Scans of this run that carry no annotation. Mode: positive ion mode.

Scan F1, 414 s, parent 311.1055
mz,intensity
93.031,14
97.026,33
105.070,12
121.027,13
147.082,29
167.073,14
181.050,100
182.049,13
185.095,15
229.087,12
241.087,16
257.084,18
259.092,39
277.100,13

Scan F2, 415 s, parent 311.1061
mz,intensity
93.031,12
93.069,10
97.029,22
135.083,12
147.078,22
149.097,10
165.092,11
181.049,100
181.114,10
182.055,13
201.085,12
229.085,13
259.097,31
277.105,18

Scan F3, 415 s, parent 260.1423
mz,intensity
59.050,24
69.032,17
71.048,19
95.008,13
97.065,10
99.044,100
101.062,23
129.054,62
130.079,10
147.080,7
165.088,30
183.097,6
193.083,11
211.106,6

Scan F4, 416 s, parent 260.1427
mz,intensity
69.032,12
95.010,12
97.066,9
99.044,100
101.062,29
113.060,10
119.083,10
129.054,95
130.059,11
137.094,7
155.091,8
165.090,36
183.114,9
193.087,14

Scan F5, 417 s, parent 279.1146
mz,intensity
69.032,22
83.049,10
85.027,6
87.046,8
91.054,6
95.012,100
96.014,11
113.023,7
115.034,6
121.064,12
147.082,23
165.093,6
175.071,7
213.091,8

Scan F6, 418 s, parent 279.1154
mz,intensity
69.032,15
87.042,15
95.012,100
95.046,11
97.027,10
113.021,9
115.041,10
119.082,9
129.067,8
147.080,16
149.052,9
175.088,8
213.088,18
214.096,8

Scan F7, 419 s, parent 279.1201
mz,intensity
69.033,20
95.013,100
95.046,13
97.032,16
105.070,11
111.004,25
115.039,11
134.069,10
147.080,26
165.093,17
167.100,11
175.074,17
213.089,12
215.100,14

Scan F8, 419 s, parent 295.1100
mz,intensity
69.031,26
91.055,26
97.027,100
111.009,36
119.086,59
137.058,26
147.080,74
175.073,58
185.097,65
193.085,28
213.093,53
231.101,38
241.084,28
259.098,71

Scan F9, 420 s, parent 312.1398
mz,intensity
91.055,15
97.027,20
119.085,19
147.077,26
165.090,26
175.074,27
185.093,17
193.085,15
213.090,31
231.100,18
241.086,38
259.096,100
260.103,20
277.106,21

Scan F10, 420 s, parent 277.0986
mz,intensity
91.056,29
93.069,27
95.013,54
97.028,77
105.069,39
111.006,100
119.085,41
147.080,75
157.103,22
175.073,44
185.101,30
195.082,21
213.092,59
259.095,31

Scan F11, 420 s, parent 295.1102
mz,intensity
91.054,44
97.028,70
105.068,37
111.007,59
119.085,62
147.079,100
165.088,27
175.073,49
185.097,36
195.077,31
213.089,59
231.099,29
241.086,34
259.095,75

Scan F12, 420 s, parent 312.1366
mz,intensity
97.029,19
111.007,10
119.084,24
147.080,22
165.089,25
175.076,17
185.098,12
193.086,12
213.091,25
231.101,19
241.085,32
259.096,100
260.097,19
277.104,27

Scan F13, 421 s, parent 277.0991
mz,intensity
91.054,36
95.013,47
97.028,88
105.070,38
111.007,100
119.088,47
133.066,26
137.059,26
147.079,93
175.077,53
185.096,59
213.091,59
241.087,28
259.097,59

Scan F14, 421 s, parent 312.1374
mz,intensity
97.027,24
111.009,8
119.086,17
147.079,23
165.089,19
175.076,22
185.094,14
193.086,14
213.090,27
231.098,22
241.085,30
259.095,100
260.100,14
277.106,19

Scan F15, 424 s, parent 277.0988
mz,intensity
95.014,23
95.048,20
97.027,48
105.068,34
111.007,100
119.084,65
137.055,20
147.078,94
157.098,23
175.075,56
185.094,44
213.090,55
259.095,45
260.099,20

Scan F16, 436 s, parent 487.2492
mz,intensity
85.026,7
93.072,5
121.109,5
141.090,14
149.096,100
150.100,7
167.104,9
177.112,9
207.061,8
293.139,7
294.153,5
311.147,31
312.203,5
397.243,5

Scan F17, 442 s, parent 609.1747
mz,intensity
71.048,6
85.028,10
207.063,6
301.069,100
302.076,25
463.141,5

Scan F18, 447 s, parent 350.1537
mz,intensity
152.076,13
159.082,16
160.083,12
177.091,12
188.106,10
189.116,8
195.101,14
197.092,16
240.137,19
258.154,11
268.132,48
286.141,100
287.152,21
304.155,9

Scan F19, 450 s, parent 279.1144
mz,intensity
69.034,10
79.053,8
81.030,14
95.013,100
105.072,31
121.102,9
145.101,8
147.078,11
169.098,9
173.092,17
175.067,8
187.127,12
215.105,16
243.100,13

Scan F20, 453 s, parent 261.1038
mz,intensity
95.012,100
96.016,10
97.028,6
105.070,13
147.079,7
151.071,4
162.063,5
175.075,4
243.098,7

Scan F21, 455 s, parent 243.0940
mz,intensity
95.012,100
105.070,12
119.085,12
133.066,7
147.082,11
148.091,5
154.077,6
157.066,6
175.076,10
175.116,8
182.120,6
197.097,6
225.092,7
243.093,5

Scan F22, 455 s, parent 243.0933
mz,intensity
91.055,7
95.013,100
96.014,5
105.069,22
115.055,5
119.083,10
133.062,6
141.068,5
147.079,13
169.100,9
173.097,4
175.069,11
182.074,10
197.091,7

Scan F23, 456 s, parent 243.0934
mz,intensity
79.055,5
91.053,5
95.012,100
96.017,7
105.068,16
119.086,7
133.062,5
147.081,13
169.100,6
175.074,9
182.071,6

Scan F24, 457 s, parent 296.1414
mz,intensity
95.013,100
96.017,5
97.027,6
105.071,6
133.066,12
147.083,10
151.075,10
175.074,12
197.091,9
215.106,17
225.091,12
243.100,78
244.106,16
261.109,11

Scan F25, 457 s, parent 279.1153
mz,intensity
95.013,100
96.016,4
97.027,7
105.070,9
119.086,4
133.065,9
147.080,11
151.075,5
175.076,9
197.096,7
215.109,4
225.090,5
243.101,17

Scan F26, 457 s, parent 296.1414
mz,intensity
95.013,100
97.030,7
105.070,8
133.066,12
147.080,10
149.094,7
151.074,9
175.074,16
197.094,11
215.106,15
225.092,12
243.101,86
244.103,12
261.109,13

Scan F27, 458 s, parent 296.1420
mz,intensity
95.012,100
97.027,8
105.069,7
119.084,6
133.065,10
147.080,10
151.076,8
175.076,13
197.093,11
215.108,16
225.092,13
243.101,79
244.105,10
261.113,14

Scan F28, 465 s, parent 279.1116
mz,intensity
69.031,20
95.013,54
97.028,43
121.063,18
125.060,29
143.087,22
167.072,21
169.101,81
179.083,22
187.111,22
197.097,100
215.108,50
225.091,34
243.099,66

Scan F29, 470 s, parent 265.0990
mz,intensity
85.028,23
95.013,100
95.049,22
96.014,8
99.045,8
105.067,9
117.063,9
123.044,22
137.060,17
149.061,10
159.083,8
161.059,21
163.076,25
189.054,9

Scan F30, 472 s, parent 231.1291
mz,intensity
79.052,15
81.069,7
93.073,17
95.013,100
105.071,7
106.079,9
109.063,10
121.100,38
122.101,6
134.039,9
144.105,7
213.124,5

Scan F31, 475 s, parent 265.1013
mz,intensity
85.028,15
95.012,100
95.052,11
96.015,7
99.049,7
111.043,8
123.044,26
137.060,14
145.064,7
151.074,7
161.060,11
163.076,26
164.077,8
189.053,11

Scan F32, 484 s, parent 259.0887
mz,intensity
81.067,7
95.013,100
96.014,8
113.025,7
119.084,6
121.064,8
123.041,7
135.084,6
137.023,22
145.066,6
149.056,19
170.073,7
198.064,7
213.094,6

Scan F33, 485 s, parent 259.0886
mz,intensity
91.054,7
93.069,8
95.012,100
119.088,6
121.063,13
123.043,7
137.023,27
149.058,10
185.091,6
198.063,4
199.076,4
213.087,7
241.090,5

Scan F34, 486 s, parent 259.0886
mz,intensity
91.054,6
93.070,9
95.013,100
96.016,5
113.022,5
119.084,4
121.065,12
137.022,22
147.080,6
149.060,12
185.096,4
213.089,5

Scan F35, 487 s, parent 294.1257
mz,intensity
95.013,100
107.086,29
121.065,27
123.043,33
135.082,57
137.023,59
147.079,31
149.059,45
163.075,25
177.053,25
183.068,22
213.094,27
241.086,46
259.096,35

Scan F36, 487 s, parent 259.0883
mz,intensity
91.054,7
93.070,10
95.013,100
96.016,5
113.022,5
119.085,5
121.065,13
137.022,22
147.080,6
149.060,12
185.095,5
213.088,5
241.083,4

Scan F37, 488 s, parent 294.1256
mz,intensity
95.013,100
113.021,17
121.063,24
123.044,24
135.079,28
137.024,29
137.056,12
147.080,39
149.060,23
163.075,14
183.072,18
213.088,11
241.085,29
259.097,25

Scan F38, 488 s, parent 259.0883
mz,intensity
91.055,6
93.069,10
95.013,100
96.015,4
113.023,5
119.085,4
121.064,12
137.023,21
147.080,6
149.059,11
185.096,4
213.089,5

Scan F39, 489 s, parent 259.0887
mz,intensity
91.054,5
93.070,8
95.012,100
96.017,4
119.085,4
121.064,12
137.023,20
147.081,7
149.058,11
185.095,4
213.090,5

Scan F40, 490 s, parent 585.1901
mz,intensity
171.080,33
183.067,22
187.072,29
197.060,17
213.089,25
215.073,26
229.088,43
239.070,26
257.080,100
258.083,18
275.092,77
276.090,17
293.102,90
294.107,16

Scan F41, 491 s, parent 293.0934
mz,intensity
95.013,100
113.023,32
121.066,25
123.042,22
135.081,31
137.022,55
147.080,62
149.059,35
155.085,23
169.064,33
183.079,32
187.076,17
241.086,34
259.096,30

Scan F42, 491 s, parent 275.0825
mz,intensity
97.027,11
119.049,11
123.042,12
128.059,15
137.023,12
141.070,38
142.072,15
143.085,37
159.079,14
169.064,100
170.066,16
171.083,19
187.076,38
197.059,27

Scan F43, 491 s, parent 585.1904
mz,intensity
171.077,28
183.064,37
187.075,34
197.059,26
213.090,27
215.071,30
229.088,33
230.087,19
239.077,21
257.078,100
258.079,26
275.091,86
293.102,74
294.100,16

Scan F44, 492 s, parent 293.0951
mz,intensity
95.012,100
113.025,24
123.043,21
137.024,52
147.081,48
149.059,34
155.084,31
169.065,42
183.079,34
187.074,24
211.076,23
239.071,37
241.082,37
259.093,26

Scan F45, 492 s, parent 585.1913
mz,intensity
171.079,16
183.068,34
187.072,42
197.056,25
201.092,15
213.090,16
215.074,26
229.085,43
239.068,33
257.080,96
258.082,26
275.093,85
276.096,16
293.103,100

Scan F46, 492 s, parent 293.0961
mz,intensity
95.012,100
113.022,29
119.049,21
135.080,23
137.022,57
147.079,40
155.085,22
169.063,37
187.073,30
201.092,23
211.074,23
213.088,26
239.068,30
241.084,23

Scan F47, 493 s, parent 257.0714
mz,intensity
81.034,4
91.055,7
93.070,9
95.013,100
119.086,5
121.065,14
129.071,4
135.081,4
137.024,23
147.079,7
149.059,13
185.093,5
213.091,5

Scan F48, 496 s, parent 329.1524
mz,intensity
69.034,9
79.055,9
81.033,13
81.069,17
85.029,8
93.069,21
97.028,9
99.043,7
109.027,8
111.041,13
121.100,34
122.102,7
149.097,100
167.105,10

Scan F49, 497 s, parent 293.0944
mz,intensity
79.054,18
91.055,20
95.011,11
95.049,12
107.085,100
117.069,12
123.043,23
125.059,15
135.080,97
163.077,22
183.081,11
201.089,14
211.075,11
229.085,10

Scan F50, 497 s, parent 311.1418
mz,intensity
79.053,24
91.053,20
93.070,44
107.085,41
121.102,17
123.043,20
135.079,100
149.095,64
163.075,64
183.067,32
201.094,21
229.085,16
231.102,17
257.076,22

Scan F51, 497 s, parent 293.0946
mz,intensity
79.054,9
91.054,11
95.048,16
107.086,100
117.071,9
123.044,20
125.060,12
135.080,100
155.086,11
163.074,26
173.092,11
183.075,15
187.073,9
229.084,10

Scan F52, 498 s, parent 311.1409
mz,intensity
79.053,24
91.054,21
93.070,42
107.085,79
121.101,28
123.044,34
135.080,100
149.095,58
159.081,19
163.076,61
183.067,39
187.073,23
201.091,27
257.080,19

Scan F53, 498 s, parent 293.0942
mz,intensity
79.053,10
91.053,22
105.069,15
107.085,100
123.044,22
125.059,10
135.080,95
136.082,10
145.101,11
155.084,13
163.075,30
183.074,10
201.090,10
229.085,12

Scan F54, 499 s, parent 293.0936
mz,intensity
79.055,13
91.054,18
95.049,15
107.085,100
108.088,13
123.044,22
125.060,13
135.080,100
159.080,13
163.074,30
183.072,19
187.075,11
201.091,14
229.087,12

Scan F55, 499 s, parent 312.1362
mz,intensity
93.069,59
97.029,63
107.085,54
121.100,43
123.043,46
131.085,33
135.080,92
147.080,40
149.095,100
159.080,30
161.094,31
163.073,63
177.091,41
183.065,34

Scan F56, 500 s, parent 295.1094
mz,intensity
91.054,26
95.048,23
97.029,25
105.068,18
107.085,100
108.090,25
123.044,23
125.058,16
135.080,97
136.088,17
147.079,25
159.079,21
163.075,27
183.073,16

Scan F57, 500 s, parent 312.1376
mz,intensity
91.054,39
93.069,56
95.047,41
97.030,54
121.099,38
131.087,43
135.080,62
147.079,75
149.095,100
159.079,52
163.073,36
177.089,76
183.066,40
231.101,40

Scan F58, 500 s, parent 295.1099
mz,intensity
91.054,23
95.048,31
97.030,31
105.070,22
107.085,100
123.045,27
131.086,18
135.080,75
136.082,24
147.080,34
159.079,27
163.078,21
185.096,20
201.092,20

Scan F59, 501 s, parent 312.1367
mz,intensity
95.049,50
97.028,100
119.082,42
131.085,53
135.081,66
147.079,59
149.096,80
159.080,70
161.094,38
163.075,36
177.090,72
195.097,50
231.104,40
259.098,42

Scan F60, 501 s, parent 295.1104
mz,intensity
91.054,27
95.050,41
97.027,65
107.085,100
131.086,60
135.080,91
145.103,26
147.079,51
149.096,34
159.079,36
161.093,22
163.074,22
177.091,22
201.090,41

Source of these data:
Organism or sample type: Eremophila recurva
Mass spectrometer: micrOTOF-Q II
Study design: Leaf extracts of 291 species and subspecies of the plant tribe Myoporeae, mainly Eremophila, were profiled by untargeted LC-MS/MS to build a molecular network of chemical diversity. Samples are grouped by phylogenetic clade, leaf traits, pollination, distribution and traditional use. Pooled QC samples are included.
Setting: eremean
Phylogenetic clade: h10
Material: leaf extract
Study: Plant tribe Myoporeae: 291 species and subspecies
Repository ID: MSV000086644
